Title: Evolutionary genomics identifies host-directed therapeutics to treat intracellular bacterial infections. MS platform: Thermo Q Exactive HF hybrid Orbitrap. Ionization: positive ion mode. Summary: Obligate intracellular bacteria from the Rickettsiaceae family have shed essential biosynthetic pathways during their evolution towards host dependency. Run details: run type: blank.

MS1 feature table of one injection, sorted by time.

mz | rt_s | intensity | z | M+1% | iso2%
64.0159 | 431 | 7.2e5 | - | - | -
74.0600 | 431 | 4.6e5 | - | - | -
214.0737 | 431 | 2.2e5 | - | - | -
214.1121 | 431 | 1.1e5 | - | - | -
115.0866 | 432 | 5.4e5 | - | - | -
194.1176 | 432 | 1.1e6 | - | - | -
196.1611 | 432 | 2.1e5 | - | - | -
119.1117 | 432 | 1.9e5 | - | - | -
121.1243 | 432 | 1.1e5 | - | - | -
122.1305 | 432 | 1.0e5 | - | - | -
137.0651 | 432 | 7.8e4 | - | - | -
165.1313 | 432 | 3.4e5 | - | - | -
147.1207 | 433 | 1.1e5 | - | - | -
128.0706 | 434 | 1.0e5 | - | - | -
197.1678 | 434 | 8.4e4 | - | - | -
196.1843 | 434 | 9.0e4 | - | - | -
214.0308 | 434 | 1.7e5 | - | - | -
103.0866 | 434 | 1.2e5 | - | - | -
89.0709 | 436 | 8.3e5 | - | - | -
118.0612 | 436 | 2.5e5 | - | - | -
136.0617 | 437 | 1.2e6 | - | - | -
83.0604 | 437 | 4.4e5 | - | - | -
197.1676 | 437 | 1.0e5 | - | - | -
122.0811 | 437 | 9.9e5 | - | - | -
89.0709 | 437 | 9.7e5 | - | - | -
236.9384 | 438 | 1.5e5 | - | - | -
64.0159 | 439 | 9.3e5 | - | - | -
117.1022 | 440 | 4.3e5 | - | - | -
187.0576 | 440 | 1.3e6 | 1 | 6 | -
214.1460 | 440 | 1.5e5 | - | - | -
182.1024 | 440 | 1.3e5 | - | - | -
125.1524 | 440 | 1.1e5 | - | - | -
91.0502 | 440 | 9.1e4 | - | - | -
165.0757 | 440 | 9.0e4 | - | - | -
88.0757 | 441 | 7.6e5 | - | - | -
176.0915 | 441 | 8.2e4 | - | - | -
196.1832 | 441 | 7.5e4 | - | - | -
102.1277 | 441 | 5.3e5 | - | - | -
196.1610 | 442 | 1.7e5 | - | - | -
177.1393 | 442 | 1.0e5 | - | - | -
